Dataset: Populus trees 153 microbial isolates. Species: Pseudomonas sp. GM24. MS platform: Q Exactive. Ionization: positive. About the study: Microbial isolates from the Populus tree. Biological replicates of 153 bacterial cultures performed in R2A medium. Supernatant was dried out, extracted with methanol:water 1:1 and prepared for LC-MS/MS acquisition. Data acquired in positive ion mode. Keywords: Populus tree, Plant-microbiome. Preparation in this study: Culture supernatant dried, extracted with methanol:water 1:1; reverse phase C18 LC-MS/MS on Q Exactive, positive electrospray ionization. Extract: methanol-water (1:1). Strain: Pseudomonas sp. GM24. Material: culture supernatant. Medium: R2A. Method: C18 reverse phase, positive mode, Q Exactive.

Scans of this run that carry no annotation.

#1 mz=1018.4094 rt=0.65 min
424.1980 : 4, 470.2044 : 2, 493.2216 : 2, 509.2149 : 4, 565.2054 : 5, 583.2155 : 17,
627.2057 : 13, 645.2161 : 10, 882.4109 : 7, 883.4111 : 2, 912.3825 : 2, 920.3913 : 2,
926.3990 : 2, 938.4010 : 12, 939.4068 : 2, 956.4116 : 100, 957.4140 : 24, 982.3918 : 9,
989.4321 : 2, 1000.4012 : 58, 1001.4033 : 13, 1018.4119 : 38

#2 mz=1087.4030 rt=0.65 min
598.2276 : 3, 616.2371 : 11, 617.2416 : 1, 915.4337 : 3, 971.4229 : 6, 972.4117 : 5,
989.4332 : 100, 990.4357 : 29

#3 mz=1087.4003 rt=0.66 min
124.1308 : 1, 222.0563 : 1, 238.0934 : 1, 316.8640 : 1, 414.3980 : 1, 457.2203 : 1,
542.0506 : 1, 598.2264 : 2, 616.2374 : 10, 617.0350 : 1, 617.2385 : 2, 661.8234 : 2,
740.2922 : 1, 859.3654 : 2, 915.4289 : 3, 916.4360 : 2, 971.4233 : 8, 972.4142 : 5,
989.4331 : 100, 990.4362 : 30, 1042.3330 : 1, 1074.1481 : 1

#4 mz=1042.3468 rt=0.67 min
457.2200 : 9, 484.2307 : 6, 485.2141 : 5, 502.2416 : 100, 503.2224 : 5, 503.2450 : 9,
555.1536 : 4, 597.1613 : 4, 753.2105 : 3, 884.3206 : 7, 910.3375 : 4, 924.3204 : 12,
928.3510 : 9, 929.3508 : 3, 950.3310 : 4, 968.3435 : 31, 969.3442 : 8, 980.3299 : 3,
1006.3261 : 7, 1024.3339 : 12, 1025.3385 : 3, 1042.3418 : 11

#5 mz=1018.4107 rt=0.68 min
238.0941 : 2, 424.1974 : 3, 468.1881 : 2, 499.1127 : 1, 509.2159 : 3, 559.4446 : 2,
565.2050 : 6, 583.2161 : 13, 627.2053 : 10, 645.2176 : 9, 826.3437 : 2, 852.3145 : 2,
882.4105 : 8, 912.3760 : 2, 938.4006 : 9, 939.3986 : 2, 956.4116 : 100, 957.4167 : 22,
982.3914 : 6, 1000.4023 : 49, 1001.4047 : 17, 1018.4120 : 38

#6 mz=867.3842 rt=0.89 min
155.0817 : 2, 171.0764 : 6, 211.1081 : 2, 244.1297 : 5, 268.1300 : 5, 284.1249 : 3,
325.1520 : 2, 339.1676 : 2, 381.1781 : 4, 397.1714 : 2, 414.1986 : 13, 438.1985 : 10,
439.2006 : 2, 454.1924 : 5, 511.2515 : 100, 512.2551 : 13, 568.2728 : 6, 606.2888 : 6,
624.2633 : 4, 681.3210 : 81, 682.3236 : 18, 867.3868 : 6

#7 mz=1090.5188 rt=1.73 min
125.0377 : 7, 128.8682 : 6, 138.0547 : 7, 283.3224 : 7, 286.1399 : 13, 321.6661 : 6,
361.9138 : 6, 399.0121 : 6, 419.3745 : 8, 488.7849 : 7, 511.2524 : 18, 568.2714 : 8,
730.3502 : 17, 748.3567 : 30, 768.0951 : 6, 787.3753 : 13, 804.2321 : 6, 805.3835 : 31,
904.2112 : 8, 936.4431 : 21, 1090.5161 : 100

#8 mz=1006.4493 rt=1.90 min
395.2090 : 3, 481.2577 : 2, 497.2519 : 3, 553.2397 : 7, 571.2520 : 19, 572.2548 : 3,
573.0174 : 1, 615.2429 : 2, 633.2532 : 5, 634.2544 : 2, 786.3813 : 1, 814.3734 : 1,
870.4440 : 5, 877.4043 : 1, 908.4233 : 1, 926.4391 : 9, 927.4355 : 2, 944.4483 : 100,
945.4525 : 28, 988.4404 : 12, 989.3873 : 3, 1006.4479 : 27

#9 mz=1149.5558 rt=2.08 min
171.0763 : 6, 226.1187 : 7, 284.1240 : 4, 301.1509 : 23, 339.1664 : 6, 358.1729 : 4,
396.1881 : 12, 438.1994 : 4, 471.2204 : 100, 472.2248 : 11, 481.2412 : 6, 509.2368 : 20,
542.2578 : 4, 651.3484 : 14, 661.3304 : 4, 679.3449 : 21, 712.3259 : 4, 809.3796 : 41,
810.3826 : 9, 979.4483 : 51, 980.4522 : 12, 1149.5607 : 10

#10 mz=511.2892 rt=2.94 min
110.0714 : 3, 116.0707 : 2, 120.0809 : 3, 126.0665 : 6, 129.1023 : 3, 136.0758 : 2,
152.0458 : 4, 183.1492 : 3, 186.1242 : 2, 195.1134 : 2, 209.1286 : 12, 211.1446 : 5,
213.1239 : 3, 229.1551 : 100, 230.1589 : 8, 237.1237 : 10, 237.1351 : 12, 265.1301 : 6,
324.2287 : 4, 326.2083 : 3, 368.2182 : 5, 511.2883 : 2

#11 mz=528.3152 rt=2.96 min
129.1024 : 5, 175.1191 : 4, 183.1495 : 4, 197.1287 : 9, 211.1444 : 4, 213.0875 : 5,
223.1190 : 4, 229.1555 : 5, 271.1770 : 10, 284.1247 : 7, 288.2036 : 6, 336.2035 : 9,
353.2303 : 7, 354.2140 : 10, 371.2406 : 70, 372.2447 : 6, 383.1927 : 6, 415.2310 : 7,
467.2995 : 5, 484.3248 : 100, 485.3279 : 14, 528.3145 : 29

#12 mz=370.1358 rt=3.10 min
206.1905 : 36, 207.1938 : 3, 288.1630 : 100, 289.1662 : 10, 370.1356 : 19

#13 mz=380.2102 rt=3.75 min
111.1169 : 6, 123.0805 : 1, 129.1274 : 1, 178.0535 : 65, 179.0570 : 3, 185.1539 : 2,
203.1644 : 19, 204.1678 : 1, 206.1905 : 7, 222.1243 : 1, 288.1631 : 13, 289.1668 : 1,
298.2380 : 100, 299.2414 : 14, 300.2332 : 1, 316.2269 : 2, 344.2225 : 10, 345.2256 : 1,
362.1987 : 2, 362.2330 : 42, 363.2365 : 6, 380.2104 : 28

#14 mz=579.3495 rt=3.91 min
208.2061 : 15, 209.2095 : 1, 290.1786 : 100, 291.1819 : 10

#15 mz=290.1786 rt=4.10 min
169.0860 : 1, 208.2062 : 70, 209.2097 : 6, 290.1787 : 100

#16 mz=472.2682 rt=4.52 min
107.0493 : 4, 130.0500 : 18, 217.0823 : 71, 218.0856 : 4, 228.1963 : 37, 256.1911 : 5,
260.2011 : 11, 262.2165 : 4, 278.2116 : 12, 280.2280 : 5, 284.2014 : 3, 302.2119 : 10,
354.1664 : 4, 392.2599 : 10, 410.2700 : 20, 418.2389 : 7, 426.2646 : 11, 436.2490 : 29,
437.2527 : 6, 454.2595 : 99, 455.2625 : 21, 472.2700 : 100

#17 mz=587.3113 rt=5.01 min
115.0067 : 42, 123.0415 : 7, 123.0805 : 6, 133.0173 : 18, 156.0334 : 6, 159.0330 : 35,
173.0488 : 24, 185.0120 : 11, 199.0641 : 8, 203.0229 : 14, 203.0956 : 7, 229.0388 : 9,
243.1271 : 100, 244.1307 : 6, 261.1374 : 32, 269.1431 : 22, 284.1540 : 6, 287.1524 : 11,
301.1679 : 6, 313.1320 : 19, 313.3251 : 6, 331.1428 : 12

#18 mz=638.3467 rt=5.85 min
107.0493 : 1, 110.0966 : 1, 111.0805 : 1, 123.0809 : 1, 136.1122 : 1, 148.1121 : 1,
208.2063 : 68, 209.2098 : 6, 354.2437 : 1, 461.2941 : 4, 462.2997 : 3, 620.3401 : 3,
621.3445 : 1, 638.3486 : 100

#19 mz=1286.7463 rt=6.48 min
101.0711 : 5, 228.1960 : 5, 242.1507 : 7, 256.1910 : 25, 329.1824 : 12, 330.1656 : 5,
371.2177 : 9, 428.2400 : 8, 442.2671 : 9, 444.2710 : 6, 454.2552 : 49, 455.2583 : 5,
472.2659 : 35, 541.3248 : 7, 557.3539 : 6, 567.3396 : 100, 568.3433 : 9, 585.3503 : 51,
586.3528 : 4, 698.4349 : 18, 767.4555 : 15, 785.4659 : 6

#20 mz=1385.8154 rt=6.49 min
228.1961 : 6, 242.1502 : 8, 256.1910 : 17, 312.1561 : 5, 329.1823 : 11, 341.2189 : 5,
371.2183 : 13, 428.2506 : 7, 444.2713 : 6, 454.2552 : 51, 472.2659 : 36, 512.2715 : 4,
541.3305 : 9, 557.3551 : 7, 567.3398 : 100, 568.3412 : 7, 585.3504 : 58, 680.4224 : 5,
698.4342 : 26, 767.4550 : 21, 785.4664 : 7, 880.5411 : 8

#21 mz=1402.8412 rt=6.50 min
242.1501 : 5, 256.1910 : 14, 329.1826 : 9, 341.2191 : 6, 371.2186 : 5, 428.2417 : 6,
442.2660 : 7, 454.2551 : 41, 472.2658 : 25, 541.3270 : 8, 557.3552 : 5, 567.3395 : 100,
568.3432 : 8, 585.3503 : 69, 586.3530 : 7, 680.4232 : 6, 688.3856 : 6, 698.4343 : 37,
749.4424 : 6, 767.4552 : 29, 785.4658 : 12, 880.5391 : 11

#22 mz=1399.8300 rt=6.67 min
228.1961 : 6, 242.1501 : 10, 256.1909 : 18, 329.1823 : 11, 355.2344 : 6, 371.2180 : 11,
428.2396 : 7, 442.2665 : 10, 444.2711 : 7, 454.2551 : 49, 472.2658 : 37, 541.3235 : 6,
555.3508 : 6, 557.3551 : 7, 567.3395 : 100, 568.3424 : 8, 585.3499 : 59, 680.4234 : 5,
698.4342 : 27, 767.4555 : 22, 785.4665 : 8, 880.5395 : 6

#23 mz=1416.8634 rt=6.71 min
228.1962 : 11, 229.9337 : 5, 242.1506 : 10, 256.1916 : 13, 329.1819 : 15, 371.2190 : 11,
442.2669 : 12, 444.2704 : 7, 454.2555 : 38, 472.2655 : 23, 557.3549 : 7, 567.3400 : 100,
568.3439 : 12, 581.3594 : 6, 585.3510 : 67, 615.3687 : 7, 640.9094 : 6, 698.4335 : 54,
749.4431 : 8, 767.4553 : 29, 880.5386 : 20, 1031.1588 : 7

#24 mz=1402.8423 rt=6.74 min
242.1502 : 12, 256.1910 : 21, 329.1826 : 15, 355.2345 : 6, 371.2181 : 14, 440.2393 : 38,
442.2663 : 13, 458.2501 : 35, 525.3308 : 8, 543.3399 : 8, 553.3237 : 100, 554.3262 : 8,
555.3489 : 7, 571.3346 : 75, 572.3357 : 7, 684.4193 : 38, 702.4025 : 7, 735.4276 : 6,
753.4398 : 38, 771.4506 : 16, 866.5239 : 17, 1125.6775 : 7

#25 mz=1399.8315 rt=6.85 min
101.0711 : 4, 242.1506 : 7, 256.1910 : 20, 312.1555 : 4, 329.1825 : 11, 371.2180 : 9,
428.2380 : 6, 442.2663 : 7, 444.2717 : 8, 454.2552 : 49, 472.2659 : 37, 541.3271 : 8,
557.3564 : 6, 567.3395 : 100, 568.3420 : 7, 585.3503 : 56, 680.4247 : 6, 698.4348 : 24,
749.4425 : 5, 767.4560 : 21, 785.4662 : 8, 880.5448 : 6

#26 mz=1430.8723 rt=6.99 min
242.1503 : 9, 256.1909 : 12, 329.1823 : 11, 355.2344 : 7, 371.2182 : 9, 428.2398 : 6,
442.2662 : 12, 444.2708 : 7, 454.2556 : 37, 472.2659 : 34, 541.3221 : 8, 555.3505 : 7,
557.3553 : 8, 567.3397 : 100, 568.3422 : 6, 585.3503 : 74, 586.3520 : 6, 698.4343 : 43,
767.4555 : 39, 785.4672 : 11, 880.5391 : 13, 1139.6959 : 7

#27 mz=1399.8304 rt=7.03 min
228.1961 : 8, 242.1500 : 9, 256.1909 : 24, 298.1399 : 6, 329.1823 : 14, 355.2344 : 6,
371.2181 : 15, 430.2559 : 5, 440.2395 : 55, 442.2660 : 9, 458.2501 : 39, 525.3283 : 8,
543.3394 : 8, 553.3235 : 100, 554.3269 : 7, 555.3511 : 6, 571.3344 : 59, 666.4084 : 5,
684.4185 : 29, 753.4401 : 28, 771.4515 : 9, 866.5225 : 8

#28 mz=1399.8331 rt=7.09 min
201.1235 : 5, 228.1962 : 8, 242.1503 : 12, 256.1910 : 23, 298.1399 : 6, 329.1822 : 11,
355.2342 : 7, 371.2185 : 15, 430.2550 : 5, 440.2395 : 52, 442.2659 : 12, 458.2502 : 36,
525.3289 : 9, 543.3383 : 8, 553.3237 : 100, 554.3264 : 5, 555.3508 : 5, 571.3344 : 60,
684.4187 : 27, 753.4410 : 27, 771.4487 : 10, 866.5231 : 10

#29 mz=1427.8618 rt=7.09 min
242.1502 : 9, 256.2271 : 11, 284.2211 : 21, 312.1553 : 7, 329.1821 : 14, 355.2340 : 9,
399.2498 : 10, 442.2665 : 6, 456.2709 : 10, 472.3024 : 7, 482.2871 : 42, 500.2969 : 37,
555.3492 : 6, 569.3555 : 7, 595.3274 : 7, 595.3712 : 100, 596.3740 : 8, 613.3821 : 49,
614.3817 : 7, 726.4651 : 23, 795.4852 : 16, 813.5003 : 8

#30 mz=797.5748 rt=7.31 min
100.0394 : 2, 102.0916 : 3, 113.0598 : 2, 123.0804 : 3, 138.0914 : 3, 144.1021 : 4,
154.0864 : 4, 165.1026 : 7, 201.1236 : 80, 202.1268 : 4, 243.1343 : 100, 244.1378 : 6,
257.1498 : 2, 283.1292 : 4, 355.3324 : 29, 356.3366 : 4, 361.2452 : 4, 401.2407 : 10,
437.3367 : 9, 443.2497 : 7, 555.4492 : 17, 556.4519 : 5

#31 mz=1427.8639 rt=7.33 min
201.1238 : 7, 242.1499 : 11, 256.2274 : 10, 284.2222 : 28, 298.1404 : 10, 329.1827 : 9,
355.2343 : 7, 399.2491 : 19, 442.2657 : 10, 468.2711 : 61, 486.2814 : 35, 553.3591 : 6,
555.3504 : 5, 571.3697 : 8, 581.3550 : 100, 582.3580 : 11, 599.3658 : 52, 600.3676 : 5,
712.4496 : 25, 781.4709 : 24, 799.4814 : 8, 894.5558 : 7

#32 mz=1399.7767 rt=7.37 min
228.1961 : 31, 256.1909 : 77, 260.1068 : 11, 261.1447 : 11, 284.1609 : 17, 312.1557 : 36,
347.1388 : 21, 415.2015 : 9, 425.2395 : 15, 442.2121 : 13, 454.2551 : 98, 460.2230 : 25,
539.3447 : 20, 567.3395 : 100, 572.2931 : 20, 573.3070 : 14, 585.2952 : 11, 585.3493 : 14,
601.3080 : 11, 680.4234 : 21, 686.3939 : 11, 749.4454 : 11

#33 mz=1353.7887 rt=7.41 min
200.1646 : 27, 228.1596 : 54, 228.1960 : 16, 242.1502 : 20, 256.1909 : 33, 284.1608 : 23,
311.1716 : 14, 312.1557 : 56, 329.1823 : 36, 397.2448 : 14, 425.2395 : 25, 426.2237 : 94,
442.2664 : 21, 454.2551 : 56, 511.3125 : 19, 539.3083 : 100, 555.3506 : 13, 557.3190 : 14,
567.3394 : 58, 572.2930 : 26, 652.3908 : 26, 680.4243 : 14

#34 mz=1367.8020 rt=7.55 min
101.0710 : 8, 228.1960 : 33, 242.1501 : 18, 256.1909 : 67, 284.1606 : 18, 312.1556 : 35,
329.1822 : 22, 397.2448 : 12, 424.2557 : 11, 425.2392 : 14, 442.2664 : 18, 454.2551 : 96,
539.3444 : 19, 558.2773 : 10, 567.3393 : 100, 568.3420 : 9, 572.2930 : 11, 585.3497 : 13,
680.4233 : 24, 714.3922 : 9, 749.4435 : 9, 767.4545 : 9

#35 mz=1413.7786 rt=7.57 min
228.1958 : 22, 242.1501 : 13, 256.1909 : 59, 284.1605 : 18, 284.2222 : 19, 312.1557 : 47,
329.1825 : 29, 424.2558 : 12, 425.2390 : 14, 441.1982 : 16, 442.2663 : 19, 454.2552 : 93,
455.2572 : 17, 482.2860 : 30, 539.3440 : 13, 558.2770 : 14, 567.3397 : 100, 568.3429 : 29,
572.2936 : 19, 595.3715 : 27, 680.4233 : 21, 827.4749 : 14

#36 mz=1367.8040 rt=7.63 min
201.1237 : 10, 228.1961 : 39, 242.1502 : 23, 256.1910 : 80, 284.1609 : 16, 312.1555 : 32,
329.1821 : 23, 355.2351 : 10, 397.2457 : 20, 424.2560 : 12, 425.2398 : 15, 440.2396 : 29,
442.2671 : 20, 454.2551 : 92, 512.2710 : 11, 539.3452 : 18, 553.3235 : 30, 558.2772 : 14,
567.3397 : 100, 671.3611 : 10, 680.4232 : 24, 749.4444 : 12

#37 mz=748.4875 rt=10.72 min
123.0419 : 1, 124.9374 : 1, 158.9645 : 1, 167.9799 : 11, 185.9905 : 4, 226.9520 : 3,
240.9672 : 1, 301.2111 : 2, 313.2116 : 1, 341.0206 : 1, 415.2226 : 3, 427.2229 : 8,
428.2276 : 1, 458.2656 : 1, 470.2663 : 1, 480.2466 : 3, 492.2468 : 9, 493.2496 : 1,
680.4545 : 1, 705.4443 : 4, 706.4496 : 1, 748.4871 : 100
